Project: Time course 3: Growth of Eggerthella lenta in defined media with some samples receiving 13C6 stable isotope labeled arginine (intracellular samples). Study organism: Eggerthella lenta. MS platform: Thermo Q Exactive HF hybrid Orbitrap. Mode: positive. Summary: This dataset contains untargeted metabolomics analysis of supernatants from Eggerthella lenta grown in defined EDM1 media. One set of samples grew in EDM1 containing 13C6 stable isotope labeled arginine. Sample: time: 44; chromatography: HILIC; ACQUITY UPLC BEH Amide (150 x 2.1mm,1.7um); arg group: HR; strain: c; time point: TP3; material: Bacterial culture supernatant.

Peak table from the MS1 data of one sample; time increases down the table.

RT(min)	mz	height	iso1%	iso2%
2.40	402.358	2.0e5	27	-
2.41	119.975	4.5e4	-	-
2.42	182.973	8.4e4	-	-
2.43	214.035	2.1e5	-	-
2.43	155.154	9.4e4	-	-
2.43	139.993	3.8e4	-	-
2.43	337.121	3.8e4	-	-
2.43	437.797	3.7e4	-	-
2.44	183.985	1.2e5	-	-
2.44	197.168	8.7e4	-	-
2.44	144.977	7.6e4	-	-
2.44	270.316	7.2e4	-	-
2.44	217.098	6.5e4	-	-
2.44	331.917	5.9e4	-	-
2.44	213.208	5.8e4	-	-
2.44	212.212	3.6e4	-	-
2.45	99.014	8.0e4	-	-
2.45	221.994	5.3e4	-	-
2.45	181.170	5.2e4	-	-
2.45	204.105	4.5e4	-	-
2.45	145.105	4.1e4	-	-
2.45	98.014	4.1e4	-	-
2.45	434.822	4.0e4	-	-
2.46	214.032	3.0e5	-	-
2.46	74.094	1.5e5	-	-
2.46	277.860	4.7e4	-	-
2.46	137.108	4.1e4	-	-
2.46	213.976	4.1e4	-	-
2.46	84.045	3.8e4	-	-
2.47	182.977	1.7e5	-	-
2.47	196.220	7.2e4	-	-
2.47	241.228	3.9e4	-	-
2.47	286.274	3.7e4	-	-
2.47	154.123	3.6e4	-	-
2.48	92.037	4.9e5	-	-
2.48	100.932	2.4e5	-	-
2.48	74.094	1.6e5	-	-
2.48	214.029	1.5e5	-	-
2.48	213.213	1.3e5	-	-
2.48	215.104	8.3e4	-	-
2.48	196.153	6.2e4	-	-
2.48	105.070	4.7e4	-	-
2.48	89.079	4.5e4	-	-
2.48	176.144	4.1e4	-	-
2.49	285.290	3.3e5	24	-
2.49	271.275	2.0e5	-	-
2.49	96.961	1.6e5	-	-
2.49	184.206	8.0e4	-	-
2.49	127.968	7.8e4	-	-
2.49	208.170	5.9e4	-	-
2.49	206.067	4.4e4	-	-
2.49	104.959	3.9e4	-	-
2.49	256.300	3.8e4	-	-
2.49	146.097	3.8e4	-	-
2.49	482.405	3.5e4	-	-
2.50	196.156	8.6e4	-	-
2.50	196.121	6.8e4	-	-
2.50	379.249	4.0e4	-	-
2.50	371.316	3.6e4	-	-
2.51	195.124	6.5e4	-	-
2.51	99.969	5.5e4	-	-
2.52	215.104	1.1e5	-	-
2.52	99.092	4.7e4	-	-
2.53	200.075	3.7e4	-	-
2.53	302.269	5.5e4	-	-
2.55	89.507	1.6e5	-	-
2.55	198.175	7.6e4	-	-
2.55	214.206	4.1e4	-	-
2.55	304.902	4.0e4	-	-
2.55	154.123	3.7e4	-	-
2.55	336.312	3.7e4	-	-
2.55	196.944	3.5e4	-	-
2.55	128.963	3.5e4	-	-
2.55	214.212	3.5e4	-	-
2.55	182.995	2.0e5	-	-
2.55	228.268	5.1e4	-	-
2.55	401.262	4.9e4	-	-
2.55	137.998	3.7e4	-	-
2.56	212.165	4.4e4	-	-
2.56	110.522	3.9e4	-	-
2.58	214.112	2.0e5	-	-
2.58	196.153	6.8e4	-	-
2.58	109.076	3.6e4	-	-
2.59	272.295	5.3e5	18	-
2.59	301.285	4.3e5	23	-
2.59	538.723	9.6e4	-	-
2.59	385.379	8.5e4	-	-
2.59	246.243	8.1e4	-	-
2.59	183.031	6.6e4	-	-
2.59	141.990	6.6e4	-	-
2.59	198.160	4.4e4	-	-
2.60	141.102	4.9e4	-	-
2.62	197.168	7.2e4	-	-
2.62	181.015	3.7e4	-	-
2.63	126.128	5.3e4	-	-
2.63	72.071	3.6e4	-	-
2.64	214.119	9.4e4	-	-
2.64	196.184	8.3e4	-	-
2.64	171.113	3.9e4	-	-
2.64	106.050	3.8e4	-	-
2.64	148.098	3.7e4	-	-
2.64	187.981	3.5e4	-	-
2.66	214.034	2.8e5	13	-
2.66	214.064	1.1e5	-	-
2.66	74.085	7.0e4	-	-
2.66	234.115	5.5e4	-	-
2.67	217.098	6.4e4	-	-
2.67	116.975	6.1e4	-	-
2.67	99.969	5.3e4	-	-
2.67	327.337	4.5e4	-	-
2.67	127.975	3.6e4	-	-
2.69	178.975	6.1e4	-	-
2.69	214.180	3.7e4	-	-
2.69	214.041	3.6e4	-	-
2.70	160.965	5.2e5	-	-
2.70	201.991	4.8e5	-	-
2.70	141.953	2.2e5	-	-
2.70	214.067	2.0e5	-	-
2.70	200.237	1.3e5	-	-
2.70	198.196	8.7e4	-	-
2.70	157.170	8.3e4	-	-
2.70	333.931	6.7e4	-	-
2.70	335.931	5.7e4	-	-
2.70	110.522	5.1e4	-	-
2.70	410.839	4.7e4	-	-
2.70	80.050	4.7e4	-	-
2.70	538.760	4.5e4	-	-
2.70	294.905	4.4e4	-	-
2.70	88.968	4.0e4	-	-
2.70	222.185	3.7e4	-	-
2.71	214.144	2.0e5	-	-
2.71	438.835	1.7e5	-	-
2.71	182.976	1.6e5	-	-
2.71	233.122	5.2e4	-	-
2.71	84.045	4.7e4	-	-
2.71	179.064	4.1e4	-	-
2.71	227.220	3.7e4	-	-
2.71	161.973	3.6e4	-	-
2.71	165.114	3.6e4	-	-
2.72	357.348	3.0e5	20	-
2.72	198.177	2.8e5	-	-
2.72	214.030	2.4e5	-	-
2.72	215.105	1.1e5	-	-
2.72	292.904	9.4e4	-	-
2.72	197.168	9.0e4	-	-
2.72	141.928	6.2e4	-	-
2.72	277.860	5.7e4	-	-
2.72	200.075	3.8e4	-	-
2.73	182.190	1.2e5	-	-
2.73	440.835	6.1e4	-	-
2.75	231.130	5.6e4	-	-
2.75	197.980	3.7e4	-	-
2.75	160.133	3.7e4	-	-
2.76	214.109	3.1e5	-	-
2.76	141.969	7.2e4	-	-
2.76	196.188	7.0e4	-	-
2.77	214.123	7.5e4	-	-
2.77	214.051	5.7e4	-	-
2.77	206.067	4.8e4	-	-
2.77	214.204	4.7e4	-	-
2.78	215.104	9.6e4	-	-
2.78	214.062	8.2e4	-	-
2.78	99.969	4.9e4	-	-
2.79	214.119	1.1e5	-	-
2.79	272.186	6.6e4	-	-
2.79	184.134	3.8e4	-	-
2.80	183.032	4.6e4	-	-
2.80	221.993	4.5e4	-	-
2.80	117.110	3.9e4	-	-
2.81	182.978	1.3e5	-	-
2.81	214.056	7.5e4	-	-
2.81	196.151	6.8e4	-	-
2.81	182.969	6.2e4	-	-
2.81	194.118	5.1e4	-	-
2.81	187.017	3.5e4	-	-
2.81	109.076	3.5e4	-	-
2.82	299.306	2.2e5	-	-
2.82	103.087	1.5e5	-	-
2.82	394.353	3.6e4	-	-
2.83	176.074	4.5e4	-	-
2.83	176.960	3.7e4	-	-
2.83	214.030	2.1e5	-	-
2.83	197.168	9.1e4	-	-
2.83	434.822	4.0e4	-	-
2.83	210.185	3.5e4	-	-
2.84	117.960	4.5e4	-	-
2.84	183.001	3.9e4	-	-
2.84	118.070	3.8e4	-	-
2.85	97.040	6.5e4	-	-
2.85	230.248	5.4e4	-	-
2.86	198.177	2.4e5	-	-
2.86	141.953	1.9e5	-	-
2.86	214.067	1.7e5	-	-
2.86	318.792	1.1e5	-	-
2.86	219.048	5.1e4	-	-
2.86	228.008	4.3e4	-	-
2.86	181.170	4.0e4	-	-
2.86	142.987	3.5e4	-	-
2.87	214.147	2.9e5	-	-
2.87	190.123	5.9e4	-	-
2.87	196.189	5.8e4	-	-
2.87	438.379	5.6e4	-	-
2.87	258.886	4.5e4	-	-
2.87	313.143	4.4e4	-	-
2.87	138.992	3.9e4	-	-
2.88	214.112	1.8e5	-	-
2.88	142.004	1.5e5	-	-
2.88	218.212	1.5e5	-	-
2.88	96.961	1.3e5	-	-
2.88	196.220	7.3e4	-	-
2.88	141.990	7.2e4	-	-
2.88	154.123	4.7e4	-	-
2.88	115.095	3.7e4	-	-
2.89	136.112	1.1e5	-	-
2.90	215.105	1.1e5	-	-
2.90	217.098	5.9e4	-	-
2.90	140.967	5.3e4	-	-
2.90	234.115	5.0e4	-	-
2.90	213.975	4.8e4	-	-
2.90	212.165	4.5e4	-	-
2.90	147.978	4.1e4	-	-
2.90	300.202	3.5e4	-	-
2.91	196.153	9.2e4	-	-
2.91	182.969	7.0e4	-	-
2.91	100.077	5.9e4	-	-
2.91	99.969	5.5e4	-	-
2.92	214.144	1.8e5	-	-
2.92	232.113	4.4e4	-	-
2.92	371.316	3.7e4	-	-
2.92	198.160	3.6e4	-	-
2.93	144.976	9.1e4	-	-
2.93	180.138	8.3e4	-	-
2.93	246.243	5.1e4	-	-
2.93	464.723	4.1e4	-	-
2.93	126.111	3.5e4	-	-
2.94	182.976	1.6e5	-	-
2.94	214.122	7.0e4	-	-
2.94	152.144	3.9e4	-	-
2.95	99.014	8.9e4	-	-
2.95	111.055	4.2e4	-	-
2.96	366.798	4.9e4	-	-
2.96	141.969	4.8e4	-	-
2.97	97.965	4.4e4	-	-
2.98	96.961	1.2e5	-	-
2.98	196.156	1.1e5	-	-
2.98	214.057	8.6e4	-	-
2.98	117.960	4.3e4	-	-
2.98	213.976	3.9e4	-	-
2.98	141.971	3.9e4	-	-
2.98	394.353	3.7e4	-	-
2.98	196.190	3.5e4	-	-
2.99	437.796	4.0e4	-	-
3.00	215.105	9.4e4	-	-
3.00	196.153	6.6e4	-	-
3.00	363.790	3.9e4	-	-
3.01	271.275	5.3e5	18	-
3.01	197.169	6.7e4	-	-
3.01	99.969	5.2e4	-	-
3.01	78.042	4.6e4	-	-
3.01	343.212	3.7e4	-	-
3.01	196.145	3.4e4	-	-
3.02	110.020	3.9e5	-	-
3.02	214.116	1.4e5	-	-
3.02	214.133	6.2e4	-	-
3.02	182.998	6.1e4	-	-
3.02	182.970	5.1e4	-	-
3.02	112.076	4.9e4	-	-
3.02	99.013	4.5e4	-	-
3.02	304.902	3.9e4	-	-
3.03	195.994	3.9e4	-	-
3.04	77.999	5.0e4	-	-
3.04	214.205	4.4e4	-	-
3.04	302.269	3.7e4	-	-
3.05	141.952	2.1e5	-	-
3.05	182.976	1.8e5	-	-
3.05	300.199	1.5e5	26	-
3.05	183.985	1.2e5	-	-
3.05	115.964	8.0e4	-	-
3.05	99.969	5.6e4	-	-
3.05	161.973	3.9e4	-	-
3.06	198.177	2.4e5	-	-
3.06	197.168	9.9e4	-	-
3.06	599.390	4.7e4	-	-
3.08	60.045	4.9e5	-	-
3.08	144.989	8.1e4	-	-
3.08	135.114	3.6e4	-	-
3.09	214.119	8.1e4	-	-
3.11	74.085	6.9e4	-	-
3.11	241.228	4.2e4	-	-
3.11	213.968	3.8e4	-	-
3.12	144.976	7.6e4	-	-
3.12	212.165	4.7e4	-	-
3.12	304.285	4.2e4	-	-
3.12	64.016	3.9e4	-	-
3.13	100.932	2.4e5	-	-
3.13	214.067	1.6e5	-	-
3.13	142.004	1.4e5	-	-
3.13	196.118	6.6e4	-	-
3.13	141.928	6.2e4	-	-
3.13	182.940	6.0e4	-	-
3.13	144.977	5.8e4	-	-
3.13	99.014	5.4e4	-	-
3.13	154.134	4.9e4	-	-
3.13	197.980	4.1e4	-	-
3.13	155.154	3.4e4	-	-
3.14	196.187	6.9e4	-	-
3.14	214.180	4.1e4	-	-
3.15	214.030	2.4e5	18	-
3.15	240.233	8.9e4	-	-
3.16	141.953	1.8e5	-	-
3.16	196.153	6.0e4	-	-
3.17	214.123	5.3e4	-	-
3.17	109.076	3.8e4	-	-
3.18	184.540	4.3e4	-	-
3.18	434.821	4.2e4	-	-
3.18	273.253	4.0e4	-	-
3.18	404.301	3.6e4	-	-
3.19	74.085	6.2e4	-	-
3.19	230.248	4.5e4	-	-
3.19	228.233	3.6e4	-	-
3.20	213.208	6.7e4	-	-
3.20	233.122	5.0e4	-	-
3.20	200.074	4.2e4	-	-
3.20	184.181	3.8e4	-	-
3.20	106.050	3.6e4	-	-
3.21	91.050	4.7e4	-	-
3.22	187.144	1.8e5	-	-
3.22	96.961	9.6e4	-	-
3.22	198.196	8.8e4	-	-
3.22	258.886	4.1e4	-	-
3.22	212.165	4.1e4	-	-
3.22	198.177	2.6e5	-	-
3.22	142.004	1.4e5	-	-
3.22	336.311	4.1e4	-	-
3.22	241.228	4.0e4	-	-
3.22	124.112	3.7e4	-	-
3.23	234.115	4.9e4	-	-
3.23	176.074	4.8e4	-	-
3.23	138.992	3.7e4	-	-
3.25	432.823	3.6e4	-	-
3.25	88.022	3.5e4	-	-
3.25	135.102	4.4e4	-	-
3.27	214.150	2.5e5	-	-
3.27	215.105	1.1e5	-	-
3.27	160.133	5.9e4	-	-
3.27	320.884	4.3e4	-	-
3.27	183.033	4.1e4	-	-
3.27	99.092	4.0e4	-	-
3.27	214.312	3.6e4	-	-
3.27	184.134	3.6e4	-	-
3.28	208.154	1.3e5	-	-
3.28	197.168	1.2e5	-	-
3.28	214.119	1.0e5	-	-
3.28	196.219	7.7e4	-	-
3.28	119.082	5.1e4	-	-
3.28	232.113	4.0e4	-	-
3.28	218.091	4.0e4	-	-
3.28	494.812	3.6e4	-	-
3.29	213.213	1.2e5	-	-
3.29	462.147	4.0e4	-	-
3.30	214.144	1.6e5	-	-
3.30	214.128	8.8e4	-	-
3.30	214.058	8.6e4	-	-
3.30	196.152	6.4e4	-	-
3.30	196.121	6.3e4	-	-
3.30	99.014	5.5e4	-	-
3.30	208.170	5.3e4	-	-
3.30	118.070	3.7e4	-	-
3.30	245.096	7.5e4	-	-
3.31	220.118	7.7e4	-	-
3.33	198.177	2.2e5	-	-
3.33	170.081	7.7e4	-	-
3.33	214.204	5.8e4	-	-
3.33	237.006	1.4e5	-	-
3.33	214.064	1.2e5	-	-
3.33	216.073	3.4e4	-	-
3.36	108.518	6.2e4	-	-
3.37	99.013	4.4e4	-	-
3.38	74.094	1.3e5	-	-
3.39	198.177	2.3e5	-	-
3.39	182.975	1.6e5	-	-
3.39	115.964	9.5e4	-	-
3.39	359.236	7.2e4	-	-
3.39	74.108	6.7e4	-	-
3.39	182.971	6.1e4	-	-
3.39	90.507	4.2e4	-	-
3.39	394.352	3.9e4	-	-
3.39	138.992	3.9e4	-	-
3.40	214.971	1.2e5	-	-
3.40	210.185	4.5e4	-	-
3.41	214.112	2.0e5	-	-
3.41	141.952	1.8e5	-	-
3.41	182.976	1.6e5	-	-
3.41	74.100	5.9e4	-	-
3.41	142.159	5.5e4	-	-
3.41	404.816	5.1e4	-	-
3.41	165.114	3.5e4	-	-
3.42	141.929	4.7e4	-	-
3.42	117.960	4.2e4	-	-
3.44	215.104	8.6e4	-	-
